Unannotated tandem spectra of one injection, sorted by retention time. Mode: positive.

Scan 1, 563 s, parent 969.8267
184.073/17,195.035/3,909.544/4,969.829/100

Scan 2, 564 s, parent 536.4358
73.048/1,143.083/6,157.100/5,175.153/7
185.131/9,195.115/7,197.136/5,209.140/5
265.017/8,281.058/6,375.301/19,444.378/41
467.364/14,536.437/100

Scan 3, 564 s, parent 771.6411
184.076/8,493.444/39,686.557/100,706.459/47
721.477/32,730.435/63,753.624/32

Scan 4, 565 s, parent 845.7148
184.077/4,195.035/7,221.049/5,277.215/3
473.330/5,525.389/5,551.503/10,577.515/3
589.486/18,601.517/8,743.613/7,785.663/14
827.703/7,845.715/100

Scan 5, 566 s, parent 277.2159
81.074/5,91.057/8,98.976/8,131.083/12
135.124/28,149.041/7,216.948/4,217.020/100
277.217/93

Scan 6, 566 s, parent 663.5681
175.146/5,189.164/3,243.212/4,277.216/17
295.227/20,369.353/72,383.133/7,439.202/14
495.266/20,551.323/34,551.352/6,607.387/16
607.405/13,663.559/100

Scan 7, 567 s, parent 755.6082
60.086/1,561.476/2,755.613/100

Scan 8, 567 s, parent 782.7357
184.073/100,236.236/5,264.268/15,495.446/7
502.492/14,523.470/22,551.501/48,577.525/6
599.496/5,723.489/16,723.517/6,747.657/7
780.110/5,782.740/99

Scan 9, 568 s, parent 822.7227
184.072/3,474.329/1,493.417/2,510.465/2
540.473/1,549.494/2,577.516/4,745.613/3
745.630/2,762.551/2,787.681/2,804.759/5
805.672/3,822.730/100

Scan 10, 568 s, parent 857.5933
116.967/8,195.036/100,601.512/16,661.574/3
663.553/6,762.497/12,762.518/10,773.543/6
774.530/34,792.560/5,797.453/15

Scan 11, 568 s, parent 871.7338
195.036/1,259.204/1,277.215/4,577.518/6
587.491/1,589.482/10,615.496/16,677.552/1
853.730/1,868.949/1,868.984/1,871.729/100

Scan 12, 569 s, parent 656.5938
147.117/4,271.224/7,309.046/7,369.349/100
591.373/12,591.386/7,621.426/5,639.577/11
656.589/19

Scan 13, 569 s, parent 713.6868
411.348/24,412.350/21,439.377/64,440.381/100
467.409/28,468.409/38,495.437/9,496.439/15
496.456/4,523.467/13,524.476/31,551.500/18
552.507/56,580.535/6

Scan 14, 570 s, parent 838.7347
493.424/36,517.419/32,541.422/19,543.431/18
551.503/46,565.482/75,597.483/19,599.501/100
601.515/22,623.491/24,761.502/64,773.540/59
791.549/34,821.665/58

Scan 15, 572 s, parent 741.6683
440.376/11,441.380/19,442.389/6,466.395/13
467.404/11,468.402/11,494.425/6,495.430/6
496.432/14,523.468/5,524.457/6,552.501/9
580.523/11,741.667/100

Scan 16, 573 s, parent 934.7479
337.273/2,339.291/4,613.479/5,615.495/1
621.487/1,623.503/30,625.516/21,635.466/1
770.635/1,899.708/2,917.719/14,917.764/1
934.744/100

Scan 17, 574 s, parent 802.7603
161.132/7,501.392/9,502.395/17,503.402/24
505.422/9,522.521/6,527.406/8,528.412/26
529.414/28,573.490/5,577.520/15,578.520/69
579.523/100,601.516/28

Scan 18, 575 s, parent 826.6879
161.133/3,481.419/2,525.747/2,527.408/43
603.532/67,805.626/8,826.687/100

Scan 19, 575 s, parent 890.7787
545.456/4,569.454/6,571.468/3,577.516/16
591.497/58,593.515/2,595.476/2,603.532/23
617.510/20,805.633/3,873.691/3,873.748/12
890.775/100

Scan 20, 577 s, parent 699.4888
579.533/31,601.489/3,601.514/32,601.557/2
699.490/100

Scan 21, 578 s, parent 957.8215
59.063/4,59.071/1,184.080/1,195.034/1
763.604/1,850.560/1,872.674/6,872.700/8
897.549/2,897.649/1,957.815/100

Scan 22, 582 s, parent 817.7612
517.424/21,518.427/39,519.439/51,520.444/84
521.455/59,522.459/100,544.442/31,545.454/27
546.458/54,572.475/48,574.490/49,600.505/64
602.519/32,800.683/75

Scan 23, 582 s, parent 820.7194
519.438/9,520.445/12,521.450/11,522.453/17
523.456/8,524.466/9,546.455/10,571.478/7
572.468/11,600.505/7,602.514/9,743.621/13
785.670/9,820.714/100

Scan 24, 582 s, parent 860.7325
313.273/5,549.485/84,551.499/31,577.516/16
587.469/5,843.700/14,860.728/100

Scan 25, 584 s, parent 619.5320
83.089/1,97.100/2,165.128/1,619.530/100

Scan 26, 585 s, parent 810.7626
184.073/91,495.436/6,523.471/82,530.416/10
530.525/13,537.447/12,549.487/9,551.502/100
565.493/13,577.511/7,627.531/8,751.515/9
808.014/17,810.761/58

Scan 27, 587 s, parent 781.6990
59.066/8,211.205/4,467.405/42,493.423/44
495.438/15,521.450/48,521.485/4,523.469/11
549.481/36,577.514/30,578.511/6,579.521/4
746.619/9,781.695/100

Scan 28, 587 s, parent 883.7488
59.065/6,261.220/2,335.262/2,571.470/23
573.486/21,597.485/20,599.493/5,798.661/13
798.711/2,823.593/3,851.703/3,866.717/2
868.717/2,883.742/100

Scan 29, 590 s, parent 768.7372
467.408/47,468.412/100,469.416/86,493.425/31
494.428/91,495.429/100,496.445/15,497.445/17
522.462/35,523.462/40,550.490/32,551.492/44
578.523/52,579.525/80

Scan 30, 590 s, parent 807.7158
59.066/6,184.074/9,493.424/32,495.439/33
507.432/5,519.439/16,521.453/15,521.478/7
547.470/28,549.485/8,575.504/27,578.510/4
603.539/18,807.709/100

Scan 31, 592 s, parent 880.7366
337.273/2,535.471/10,559.472/10,561.487/6
575.498/2,583.464/3,595.472/2,621.486/4
623.503/7,625.512/2,798.661/3,863.704/5
873.689/12,880.733/100

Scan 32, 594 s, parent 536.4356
133.097/5,145.103/7,171.115/5,173.131/8
177.165/6,185.134/5,199.149/6,209.136/8
221.137/4,255.223/6,281.051/6,429.341/9
444.375/49,536.438/100

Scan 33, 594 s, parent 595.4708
147.113/3,289.062/3,337.270/8,357.073/5
401.196/40,401.224/5,595.466/100

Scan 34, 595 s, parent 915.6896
599.505/3,600.501/4,601.517/9,602.522/16
603.536/10,604.539/13,616.520/2,646.474/2
849.690/3,898.741/3,900.707/27,900.750/3
912.793/2,915.684/100

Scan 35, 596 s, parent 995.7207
116.968/5,195.036/100,648.505/4,650.530/8
849.680/9,875.704/6,995.727/90

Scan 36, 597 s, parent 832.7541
533.457/33,535.471/100,545.451/8,547.472/17
550.557/6,561.488/92,563.495/5,573.487/61
577.514/5,587.504/5,589.520/7,601.515/35
814.787/5,815.707/15

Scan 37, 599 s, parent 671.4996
81.075/7,147.123/5,197.083/17,566.435/18
671.503/100

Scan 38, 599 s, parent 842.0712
236.240/11,237.240/17,265.272/72,313.280/13
549.501/9,554.515/26,559.556/35,579.524/27
599.470/27,599.489/13,629.996/100,824.022/53
827.721/32,839.134/21

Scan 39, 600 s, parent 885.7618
59.064/5,562.493/2,563.490/3,573.483/2
586.488/2,591.537/3,595.463/4,597.486/2
599.496/3,605.511/2,800.687/2,868.735/2
875.707/51,885.758/100

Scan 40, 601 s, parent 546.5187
123.117/4,262.266/42,264.268/100

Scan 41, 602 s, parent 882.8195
287.237/9,299.257/8,535.474/7,561.486/100
563.500/48,583.471/8,585.485/18,597.486/8
609.486/8,623.503/29,625.520/8,800.676/7
864.816/18,865.725/35

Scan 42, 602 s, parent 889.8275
313.271/17,561.481/18,575.502/22,576.503/26
577.518/40,578.517/100,579.536/21,580.537/27
601.517/27,602.515/42,604.535/20,871.828/40
872.734/43,886.900/16

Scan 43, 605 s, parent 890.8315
575.503/32,577.517/57,591.499/5,603.532/100
872.829/4,873.753/7

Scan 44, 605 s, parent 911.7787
59.063/5,547.456/1,587.503/1,589.515/3
591.522/3,624.502/2,630.619/2,631.526/2
826.693/23,832.544/2,893.852/3,894.699/2
894.755/2,911.772/100

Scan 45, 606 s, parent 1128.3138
207.030/1,221.083/5,281.048/2,295.100/5
341.018/2,355.071/12,355.095/2,415.038/3
429.088/15,503.107/3,577.116/2,1111.269/1
1111.283/3,1128.311/100

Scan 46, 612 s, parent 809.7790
509.454/53,510.457/89,522.458/14,523.470/16
524.475/24,535.470/37,536.473/73,537.483/21
538.488/33,549.485/41,550.489/100,563.500/38
564.503/85,578.521/15

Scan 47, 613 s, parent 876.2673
574.486/14,575.494/36,576.501/76,577.506/100
578.510/80,579.523/18,580.524/14,600.505/32
601.508/77,602.511/69,603.521/19,604.528/11
840.742/9,858.746/69

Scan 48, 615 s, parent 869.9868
237.243/9,264.277/11,563.499/17,575.488/14
580.522/9,587.613/13,588.596/11,589.540/12
589.601/14,599.505/24,851.734/10,866.727/100
866.933/17,867.016/17

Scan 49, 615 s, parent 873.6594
261.221/7,313.274/7,573.486/34,574.490/52
575.502/59,576.505/100,577.517/43,578.521/70
599.502/54,600.505/98,601.518/13,602.520/25
838.732/12,856.745/54

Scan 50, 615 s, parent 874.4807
573.483/26,574.490/62,575.499/57,576.504/100
577.514/51,578.520/80,579.523/19,599.500/42
600.505/94,601.512/27,602.520/29,838.736/10
856.740/44,857.748/21

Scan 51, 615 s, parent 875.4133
573.482/20,574.491/44,575.497/78,576.502/88
577.511/100,578.522/77,579.526/69,599.505/22
600.505/84,601.509/100,602.519/24,603.524/26
839.727/11,857.750/76

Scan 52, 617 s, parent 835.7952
523.468/25,535.472/28,536.472/52,537.484/52
538.490/82,549.484/38,561.484/47,562.488/100
563.501/21,564.507/37,575.500/30,576.504/74
577.514/65,578.519/83

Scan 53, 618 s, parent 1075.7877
116.968/13,195.036/81,339.292/6,601.518/32
603.531/40,620.637/7,625.518/7,649.521/9
649.551/4,651.515/7,998.808/6,1015.834/5
1028.822/6,1075.782/100

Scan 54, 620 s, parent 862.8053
561.485/11,562.488/19,563.500/19,564.506/17
565.515/20,576.510/13,577.516/15,588.507/11
589.511/16,602.521/11,603.532/16,604.529/12
605.539/14,854.727/100

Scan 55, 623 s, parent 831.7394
239.238/2,265.266/1,313.282/2,501.483/1
547.466/3,549.488/15,551.502/13,575.502/26
577.508/7,577.542/1,603.528/4,813.733/11
829.092/2,831.736/100

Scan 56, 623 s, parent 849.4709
549.485/47,550.489/22,551.500/51,552.505/21
575.501/100,576.505/46,577.517/29,578.519/14
603.535/13,604.535/8

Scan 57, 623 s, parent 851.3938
263.239/3,549.479/12,550.488/36,551.496/38
552.502/38,553.506/34,575.500/27,576.502/76
577.506/100,578.519/21,579.528/25,604.535/5
605.554/9,849.789/3

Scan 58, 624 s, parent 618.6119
250.252/6,252.268/4,264.268/39,266.285/2
278.287/3,282.282/3,354.378/2,600.602/7
618.617/100

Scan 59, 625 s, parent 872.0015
264.271/74,264.292/25,266.276/82,313.274/27
572.458/85,574.482/24,575.492/73,586.578/49
588.586/37,589.617/95,613.602/100,614.603/38
842.718/59,854.743/74

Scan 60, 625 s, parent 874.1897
263.234/5,265.256/4,313.278/4,319.268/3
575.501/99,576.507/10,577.516/86,578.522/4
600.506/4,601.517/100,603.533/17,839.742/4
857.758/33,872.037/5

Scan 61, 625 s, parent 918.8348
247.242/6,263.235/8,264.269/45,265.252/13
339.289/11,575.501/14,577.516/13,599.501/14
601.514/100,603.530/91,614.621/43,627.531/19
865.757/7,883.772/18

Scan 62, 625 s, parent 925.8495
287.236/10,577.517/47,578.520/75,603.532/58
604.535/100,606.550/10,623.501/12,624.505/26
625.515/22,626.519/42,627.534/11,628.533/26
652.534/24,908.774/54

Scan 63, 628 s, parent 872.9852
573.486/34,575.503/100,577.520/21,590.517/18
590.586/31,592.541/6,599.501/68,601.520/34
602.521/28,605.546/7,608.597/16,854.767/18
855.742/37,868.744/29

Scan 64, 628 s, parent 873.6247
574.498/15,575.497/100,576.506/46,577.516/48
578.522/15,579.526/9,599.490/12,600.503/26
601.518/49,602.528/25,603.528/28,604.534/14
856.744/14,857.745/23

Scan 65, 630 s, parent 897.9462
576.504/5,602.524/9,603.538/4,604.510/4
611.495/4,612.506/6,615.524/8,617.514/4
619.552/4,638.519/4,641.549/3,879.788/12
880.731/4,894.758/100

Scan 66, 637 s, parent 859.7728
243.217/2,265.256/2,287.272/1,313.273/3
339.287/2,369.350/4,369.374/1,575.507/5
577.516/29,579.524/3,603.529/23,841.749/5
857.010/2,859.770/100

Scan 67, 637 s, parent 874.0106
265.246/18,575.496/64,576.505/90,576.542/14
577.510/18,578.515/29,591.531/100,599.486/22
600.508/78,602.517/22,603.536/81,616.631/17
855.714/26,856.755/50

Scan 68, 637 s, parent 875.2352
339.285/11,339.309/9,575.498/75,576.509/25
577.527/69,601.514/100,603.526/28,603.544/17
857.756/7

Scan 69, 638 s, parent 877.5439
265.252/4,575.499/20,576.503/15,577.518/100
578.520/95,579.533/17,580.533/13,603.532/67
604.536/66,605.547/3,859.770/3,860.773/5
875.054/3

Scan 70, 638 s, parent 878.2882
575.500/7,576.504/14,577.517/49,578.520/100
579.532/7,580.536/12,603.531/29,604.536/67
606.556/3,860.777/3

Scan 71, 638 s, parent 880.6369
552.506/9,576.491/11,577.507/48,578.517/73
579.525/69,580.527/100,581.536/24,603.536/22
604.526/16,604.544/24,605.534/41,606.540/49
607.538/7,608.568/7

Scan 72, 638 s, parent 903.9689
265.252/4,576.504/5,577.516/6,578.520/10
601.516/37,602.520/57,603.531/78,604.535/100
605.548/35,606.550/50,629.547/7,630.551/16
886.790/24,900.946/6

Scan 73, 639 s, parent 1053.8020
195.037/7,265.253/9,577.514/8,578.516/12
601.517/39,602.521/71,603.530/93,604.535/100
605.547/43,606.552/66,629.540/9,630.550/13
886.789/8,1053.793/7

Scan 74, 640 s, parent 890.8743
577.518/17,589.518/7,591.533/100,593.547/3
603.533/69,605.547/4,617.548/21,873.786/6

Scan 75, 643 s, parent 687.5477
167.110/2,687.539/100

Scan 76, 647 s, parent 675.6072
141.075/2,149.131/4,184.073/6,229.192/3
369.345/10,427.351/6,493.494/8,675.607/100

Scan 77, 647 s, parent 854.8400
525.472/3,551.500/34,552.504/65,553.508/71
579.533/38,580.536/94,581.539/100,608.562/4
609.575/11

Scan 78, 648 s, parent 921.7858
265.253/9,267.266/5,339.285/3,575.508/3
577.519/26,603.532/79,605.546/100,607.562/7
631.563/34,869.792/4,904.830/4,921.781/96

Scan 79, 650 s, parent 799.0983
217.017/50,393.041/6,411.046/100,411.071/15
587.068/6,605.075/35,781.077/8,799.103/16

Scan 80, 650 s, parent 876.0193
575.501/52,576.504/100,577.518/30,577.551/9
578.519/65,582.553/4,593.554/4,601.514/31
602.519/82,603.521/5,604.537/14,799.617/6
858.769/25,873.019/4

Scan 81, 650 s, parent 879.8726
577.518/49,578.520/92,579.533/53,580.536/100
605.548/45,606.552/100

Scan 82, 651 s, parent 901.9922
550.482/5,577.518/5,578.508/5,599.510/10
600.511/6,601.515/50,602.521/100,603.534/38
604.535/55,619.570/6,628.530/9,866.752/6
884.782/19,899.783/23

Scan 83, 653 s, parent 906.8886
577.517/39,578.522/4,579.532/34,603.535/10
604.535/36,605.542/62,606.550/55,607.559/100
608.568/7,609.571/10,632.563/4,633.580/39
889.811/4

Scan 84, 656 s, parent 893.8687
577.518/8,578.523/19,579.531/18,580.537/27
591.532/53,592.537/100,593.549/47,594.552/89
605.547/34,606.552/68,608.569/9,619.564/28
620.570/56,890.981/5

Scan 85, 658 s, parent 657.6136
245.222/1,289.272/20,309.039/5,369.349/7
369.366/3,592.382/10,622.439/4,657.613/100

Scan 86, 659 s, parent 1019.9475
147.117/1,243.212/2,367.345/1,369.352/30
651.597/2,731.669/1,737.694/4,737.716/2
923.781/6,923.807/1,937.809/2,959.791/1
1002.852/1,1019.945/100

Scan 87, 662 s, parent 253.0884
59.064/37,114.953/3,116.969/75,134.979/5
152.993/4,195.036/100,253.089/10

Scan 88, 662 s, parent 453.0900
217.020/32,259.066/100,453.086/11

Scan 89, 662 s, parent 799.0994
217.018/58,411.046/100,587.047/7,605.074/36
781.077/3,799.102/14

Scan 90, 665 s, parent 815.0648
232.983/3,324.904/10,427.010/68,445.019/6
603.024/100,621.038/100,797.052/66,815.066/54

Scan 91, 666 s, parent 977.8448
603.543/1,695.582/1,695.611/1,977.843/100

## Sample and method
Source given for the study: Homo sapiens/Rattus norvegicus
Sample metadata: method: QTOF positive mode
Data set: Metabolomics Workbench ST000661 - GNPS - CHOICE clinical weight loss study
